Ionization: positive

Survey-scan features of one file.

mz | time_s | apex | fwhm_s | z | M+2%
619.463 | 939 | 8.1e0 | 5 | - | -
554.564 | 939 | 3.4e1 | 6 | - | -
407.333 | 939 | 2.4e1 | 5 | - | -
110.020 | 939 | 2.0e1 | 17 | - | -
688.685 | 939 | 1.3e1 | 4 | - | -
125.972 | 939 | 9.1e0 | 4 | - | -
288.905 | 939 | 6.1e0 | 6 | - | -
494.819 | 940 | 1.8e1 | 6 | - | -
663.677 | 940 | 1.4e1 | 9 | - | -
101.011 | 940 | 2.5e1 | 13 | - | -
605.583 | 940 | 1.9e1 | 8 | - | -
102.511 | 940 | 1.1e1 | 6 | - | -
256.262 | 940 | 5.1e0 | 5 | - | -
523.500 | 941 | 1.4e1 | 7 | - | -
101.965 | 941 | 1.2e1 | 4 | - | -
149.028 | 941 | 1.1e1 | 3 | - | -
137.963 | 941 | 1.0e1 | 5 | - | -
544.486 | 941 | 9.6e0 | 6 | - | -
582.594 | 942 | 2.9e1 | 7 | - | -
549.518 | 942 | 2.0e1 | 6 | - | -
584.601 | 942 | 1.4e1 | 3 | - | -
601.529 | 942 | 1.4e1 | 4 | - | -
639.670 | 942 | 1.0e1 | 6 | - | -
483.482 | 942 | 6.1e0 | 5 | - | -
636.652 | 943 | 3.0e1 | 2 | - | -
596.605 | 943 | 2.5e1 | 3 | - | -
339.345 | 943 | 2.4e1 | 4 | - | -
593.585 | 943 | 2.0e1 | 10 | - | -
273.163 | 943 | 1.6e1 | 4 | - | -
609.616 | 943 | 1.5e1 | 4 | - | -
527.527 | 943 | 1.4e1 | 4 | - | -
157.084 | 943 | 1.3e1 | 4 | - | -
627.578 | 943 | 1.2e1 | 5 | - | -
644.615 | 943 | 2.0e1 | 9 | - | -
511.508 | 943 | 1.4e1 | 6 | - | -
701.672 | 943 | 9.1e0 | 5 | - | -
841.512 | 944 | 2.6e1 | 5 | - | -
624.641 | 944 | 2.3e1 | 5 | - | -
520.483 | 944 | 1.8e1 | 3 | - | -
647.627 | 944 | 1.7e1 | 6 | - | -
584.608 | 944 | 1.6e1 | 4 | - | -
302.889 | 944 | 1.1e1 | 4 | - | -
588.553 | 944 | 2.6e1 | 5 | - | -
577.556 | 944 | 2.4e1 | 4 | - | -
638.657 | 944 | 2.1e1 | 4 | - | -
482.454 | 944 | 2.0e1 | 4 | - | -
498.504 | 944 | 1.9e1 | 5 | - | -
630.585 | 944 | 1.8e1 | 4 | - | -
470.454 | 944 | 1.0e1 | 3 | - | -
574.531 | 945 | 2.7e1 | 5 | - | -
716.687 | 945 | 1.1e1 | 3 | - | -
170.095 | 945 | 8.1e0 | 4 | - | -
660.638 | 945 | 2.5e1 | 9 | - | -
674.644 | 945 | 2.3e1 | 5 | - | -
664.669 | 945 | 1.9e1 | 7 | - | -
714.669 | 945 | 1.0e1 | 3 | - | -
512.520 | 946 | 3.0e1 | 6 | - | -
636.636 | 946 | 2.8e1 | 4 | - | -
560.522 | 946 | 2.7e1 | 4 | - | -
662.658 | 946 | 2.3e1 | 5 | - | -
142.991 | 946 | 2.0e1 | 11 | - | -
611.631 | 946 | 1.6e1 | 4 | - | -
145.957 | 946 | 2.8e1 | 4 | - | -
508.487 | 946 | 2.5e1 | 17 | - | -
661.632 | 946 | 1.2e1 | 5 | - | -
115.968 | 947 | 2.4e1 | 3 | - | -
715.194 | 947 | 1.9e1 | 7 | 1 | -
241.889 | 947 | 1.2e1 | 4 | - | -
100.962 | 947 | 1.1e1 | 4 | - | -
607.591 | 947 | 2.4e1 | 7 | - | -
286.906 | 947 | 1.7e1 | 6 | - | -
791.240 | 947 | 7.1e0 | 3 | - | -
146.988 | 948 | 2.9e1 | 5 | - | -
496.492 | 948 | 2.0e1 | 10 | - | -
487.365 | 948 | 1.4e1 | 3 | - | -
526.524 | 948 | 2.7e1 | 4 | - | -
638.665 | 948 | 2.6e1 | 5 | - | -
652.674 | 948 | 2.6e1 | 7 | - | -
548.521 | 948 | 2.4e1 | 4 | - | -
158.959 | 948 | 8.1e0 | 5 | - | -
109.520 | 948 | 7.1e0 | 5 | - | -
510.505 | 949 | 3.2e1 | 4 | - | -
579.578 | 949 | 2.2e1 | 4 | - | -
648.640 | 949 | 3.2e1 | 4 | - | -
589.565 | 949 | 1.7e1 | 4 | - | -
649.656 | 949 | 1.5e1 | 3 | - | -
728.678 | 949 | 1.1e1 | 8 | - | -
113.518 | 949 | 7.1e0 | 3 | - | -
666.693 | 950 | 1.6e1 | 4 | - | -
215.130 | 950 | 1.1e1 | 6 | - | -
112.966 | 950 | 8.1e0 | 8 | - | -
105.958 | 950 | 7.1e0 | 6 | - | -
406.342 | 950 | 2.8e1 | 7 | - | -
632.617 | 950 | 2.8e1 | 4 | - | -
600.555 | 950 | 1.7e1 | 4 | - | -
538.531 | 951 | 3.6e1 | 8 | - | -
648.627 | 951 | 2.9e1 | 5 | - | -
602.566 | 951 | 2.5e1 | 5 | - | -
551.546 | 951 | 2.3e1 | 2 | - | -
704.700 | 951 | 1.8e1 | 4 | - | -
223.987 | 951 | 3.4e1 | 8 | - | -
186.986 | 951 | 3.0e1 | 6 | - | -
549.529 | 951 | 2.5e1 | 6 | - | -
605.582 | 951 | 2.4e1 | 3 | - | -
668.651 | 951 | 1.4e1 | 8 | - | -
100.964 | 951 | 1.3e1 | 5 | - | -
114.014 | 951 | 1.3e1 | 3 | - | -
167.998 | 951 | 8.1e0 | 4 | - | -
630.591 | 952 | 2.8e1 | 6 | - | -
567.568 | 952 | 2.5e1 | 5 | - | -
646.638 | 952 | 2.3e1 | 5 | - | -
103.961 | 952 | 2.1e1 | 8 | - | -
620.611 | 952 | 3.5e1 | 9 | - | -
575.540 | 952 | 2.1e1 | 5 | - | -
577.544 | 952 | 1.8e1 | 4 | - | -
928.260 | 952 | 1.7e1 | 9 | - | -
480.438 | 952 | 1.6e1 | 4 | - | -
149.944 | 952 | 5.1e0 | 4 | - | -
636.646 | 953 | 3.4e1 | 4 | - | -
245.881 | 953 | 3.0e1 | 4 | - | -
522.503 | 953 | 2.9e1 | 3 | - | -
555.558 | 953 | 2.2e1 | 5 | - | -
623.648 | 953 | 1.7e1 | 8 | - | -
629.570 | 953 | 1.6e1 | 5 | - | -
572.510 | 953 | 1.6e1 | 3 | - | -
170.096 | 953 | 1.0e1 | 4 | - | -
571.503 | 953 | 7.1e0 | 4 | - | -
562.528 | 953 | 3.3e1 | 10 | - | -
560.518 | 954 | 2.6e1 | 5 | - | -
534.513 | 954 | 2.4e1 | 3 | - | -
638.650 | 954 | 2.4e1 | 6 | - | -
619.575 | 954 | 2.0e1 | 3 | - | -
544.489 | 954 | 8.1e0 | 4 | - | -
600.544 | 954 | 2.3e1 | 10 | - | -
563.543 | 954 | 2.2e1 | 9 | - | -
579.570 | 954 | 2.1e1 | 4 | - | -
540.546 | 955 | 3.4e1 | 7 | - | -
103.957 | 955 | 2.0e1 | 7 | - | -
591.556 | 955 | 2.0e1 | 4 | - | -
672.646 | 955 | 1.9e1 | 10 | - | -
498.518 | 955 | 1.9e1 | 3 | - | -
603.563 | 955 | 1.8e1 | 3 | - | -
286.905 | 955 | 1.2e1 | 6 | - | -
246.878 | 955 | 1.1e1 | 4 | - | -
467.433 | 955 | 5.1e0 | 5 | - | -
140.964 | 955 | 1.8e1 | 6 | - | -
601.554 | 955 | 1.7e1 | 5 | - | -
698.659 | 955 | 1.1e1 | 6 | - | -
562.538 | 956 | 3.2e1 | 5 | - | -
634.609 | 956 | 2.9e1 | 4 | - | -
339.347 | 956 | 2.3e1 | 7 | - | -
546.508 | 956 | 1.9e1 | 5 | - | -
690.671 | 956 | 1.7e1 | 4 | - | -
702.674 | 956 | 1.4e1 | 5 | - | -
484.497 | 956 | 1.3e1 | 7 | - | -
659.636 | 956 | 1.2e1 | 7 | - | -
624.636 | 956 | 2.6e1 | 6 | - | -
553.546 | 956 | 2.1e1 | 3 | - | -
137.966 | 956 | 9.1e0 | 4 | - | -
102.508 | 956 | 5.1e0 | 6 | - | -
619.593 | 957 | 2.3e1 | 7 | - | -
547.489 | 957 | 1.5e1 | 3 | - | -
114.017 | 957 | 8.1e0 | 3 | - | -
648.637 | 957 | 2.7e1 | 5 | - | -
595.606 | 957 | 2.4e1 | 10 | - | -
115.970 | 957 | 1.2e1 | 4 | - | -
492.448 | 957 | 8.1e0 | 7 | - | -
285.913 | 957 | 8.1e0 | 5 | - | -
524.523 | 958 | 3.4e1 | 14 | - | -
534.500 | 958 | 2.2e1 | 3 | - | -
628.580 | 958 | 2.0e1 | 5 | - | -
563.528 | 958 | 1.8e1 | 4 | - | -
101.010 | 958 | 1.3e1 | 4 | - | -
677.671 | 958 | 1.2e1 | 3 | - | -
479.432 | 958 | 5.3e0 | 5 | - | -
632.617 | 958 | 2.7e1 | 10 | - | -
560.505 | 958 | 2.0e1 | 4 | - | -
453.794 | 958 | 1.8e1 | 8 | - | -
716.696 | 958 | 1.4e1 | 4 | - | -
178.991 | 958 | 5.1e0 | 4 | - | -
618.606 | 959 | 3.5e1 | 6 | - | -
145.954 | 959 | 2.1e1 | 6 | - | -
686.650 | 959 | 1.2e1 | 4 | - | -
618.597 | 959 | 3.4e1 | 21 | - | -
399.319 | 959 | 1.7e1 | 5 | - | -
115.965 | 959 | 1.1e1 | 8 | - | -
113.964 | 959 | 9.3e0 | 7 | - | -
654.322 | 959 | 5.1e0 | 4 | - | -
636.652 | 960 | 3.1e1 | 9 | - | -
593.578 | 960 | 2.7e1 | 17 | - | -
676.676 | 960 | 2.1e1 | 4 | - | -
496.480 | 960 | 1.8e1 | 7 | - | -
627.577 | 960 | 8.7e0 | 5 | - | -
241.888 | 960 | 8.1e0 | 5 | - | -
630.597 | 960 | 2.7e1 | 7 | - | -
509.494 | 960 | 8.1e0 | 5 | - | -
650.652 | 961 | 3.5e1 | 7 | - | -
594.601 | 961 | 3.4e1 | 3 | - | -
540.557 | 961 | 3.1e1 | 8 | - | -
602.574 | 961 | 3.1e1 | 9 | - | -
